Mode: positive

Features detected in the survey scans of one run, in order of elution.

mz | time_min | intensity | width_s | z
131.968 | 18.03 | 2.5e1 | 3 | -
110.517 | 18.03 | 2.2e1 | 5 | -
100.505 | 18.03 | 1.4e1 | 5 | -
112.013 | 18.04 | 3.4e1 | 5 | -
102.013 | 18.04 | 1.8e1 | 5 | -
127.967 | 18.04 | 1.7e1 | 9 | -
597.627 | 18.04 | 1.6e1 | 6 | -
248.857 | 18.04 | 1.1e1 | 5 | -
112.018 | 18.05 | 2.4e1 | 12 | -
276.891 | 18.05 | 2.2e1 | 4 | -
271.893 | 18.05 | 1.4e1 | 4 | -
404.800 | 18.06 | 1.2e1 | 6 | -
236.944 | 18.06 | 1.2e1 | 8 | -
507.707 | 18.06 | 8.0e0 | 5 | -
115.966 | 18.07 | 3.7e1 | 9 | -
147.966 | 18.07 | 3.6e1 | 6 | -
125.470 | 18.07 | 1.0e1 | 6 | -
130.013 | 18.07 | 7.0e0 | 3 | -
714.579 | 18.07 | 6.9e0 | 5 | -
149.951 | 18.08 | 2.9e1 | 6 | -
509.720 | 18.08 | 2.6e1 | 6 | -
435.722 | 18.08 | 1.1e1 | 4 | -
101.966 | 18.08 | 7.8e0 | 4 | -
152.997 | 18.09 | 2.1e1 | 7 | -
140.953 | 18.09 | 2.0e1 | 5 | -
206.434 | 18.09 | 1.0e1 | 5 | -
127.455 | 18.10 | 1.5e1 | 11 | -
480.716 | 18.10 | 3.0e1 | 10 | 1
153.952 | 18.10 | 1.0e1 | 2 | -
176.971 | 18.11 | 1.1e1 | 6 | -
421.788 | 18.11 | 9.1e0 | 4 | -
595.655 | 18.11 | 7.1e0 | 5 | -
715.546 | 18.11 | 6.1e0 | 4 | -
259.889 | 18.12 | 4.2e1 | 7 | -
234.949 | 18.12 | 8.1e0 | 5 | -
145.932 | 18.13 | 4.1e1 | 10 | -
169.979 | 18.13 | 2.7e1 | 5 | -
248.874 | 18.13 | 1.8e1 | 6 | -
100.009 | 18.13 | 6.9e0 | 4 | -
420.787 | 18.14 | 1.0e1 | 4 | -
238.374 | 18.14 | 1.0e1 | 3 | -
303.885 | 18.15 | 3.1e1 | 3 | -
318.791 | 18.16 | 2.5e1 | 3 | -
217.856 | 18.16 | 1.6e1 | 4 | -
316.798 | 18.16 | 1.2e1 | 4 | -
235.879 | 18.16 | 1.0e1 | 6 | -
156.966 | 18.17 | 2.3e1 | 3 | -
149.956 | 18.17 | 1.7e1 | 4 | -
102.012 | 18.17 | 1.3e1 | 2 | -
115.969 | 18.18 | 4.0e1 | 5 | -
244.866 | 18.18 | 3.5e1 | 11 | -
193.924 | 18.18 | 1.6e1 | 9 | -
144.972 | 18.18 | 1.4e1 | 4 | -
157.999 | 18.19 | 2.2e1 | 8 | -
108.962 | 18.19 | 1.3e1 | 3 | -
263.865 | 18.20 | 3.9e1 | 5 | -
304.890 | 18.20 | 2.9e1 | 10 | -
453.773 | 18.20 | 2.4e1 | 7 | -
318.795 | 18.21 | 2.9e1 | 11 | -
171.993 | 18.21 | 1.8e1 | 6 | -
159.969 | 18.21 | 5.7e1 | 12 | -
276.900 | 18.21 | 3.0e1 | 3 | -
238.371 | 18.21 | 9.1e0 | 4 | -
130.012 | 18.21 | 8.9e0 | 4 | -
135.941 | 18.22 | 1.0e1 | 4 | -
235.872 | 18.23 | 1.4e1 | 5 | -
100.927 | 18.23 | 7.6e0 | 4 | -
195.911 | 18.23 | 7.1e0 | 7 | -
361.801 | 18.24 | 1.1e1 | 5 | -
102.012 | 18.24 | 9.1e0 | 3 | -
112.957 | 18.25 | 2.3e1 | 4 | -
263.869 | 18.26 | 4.3e1 | 3 | -
597.651 | 18.26 | 1.2e1 | 5 | -
138.987 | 18.26 | 1.0e1 | 7 | -
480.719 | 18.27 | 2.0e1 | 4 | -
125.962 | 18.27 | 9.3e0 | 5 | -
275.893 | 18.27 | 1.8e1 | 5 | -
131.971 | 18.27 | 1.6e1 | 6 | -
140.995 | 18.27 | 1.3e1 | 4 | -
101.965 | 18.27 | 6.1e0 | 4 | -
408.789 | 18.28 | 3.7e1 | 6 | -
131.928 | 18.28 | 9.1e0 | 8 | -
187.956 | 18.28 | 7.1e0 | 3 | -
145.933 | 18.29 | 3.4e1 | 7 | -
112.959 | 18.29 | 3.0e1 | 8 | -
140.955 | 18.29 | 1.8e1 | 4 | -
135.947 | 18.29 | 1.3e1 | 4 | -
116.969 | 18.30 | 9.1e0 | 3 | -
236.940 | 18.31 | 1.0e1 | 4 | -
146.937 | 18.32 | 1.8e1 | 7 | -
163.937 | 18.32 | 7.6e0 | 4 | -
114.964 | 18.32 | 4.0e1 | 6 | -
184.991 | 18.32 | 1.7e1 | 5 | -
140.960 | 18.32 | 1.7e1 | 4 | -
241.890 | 18.32 | 1.5e1 | 3 | -
108.959 | 18.32 | 1.0e1 | 3 | -
137.960 | 18.34 | 9.1e0 | 4 | -
293.833 | 18.34 | 9.1e0 | 4 | -
139.029 | 18.34 | 6.8e0 | 3 | -
254.857 | 18.35 | 7.1e0 | 3 | -
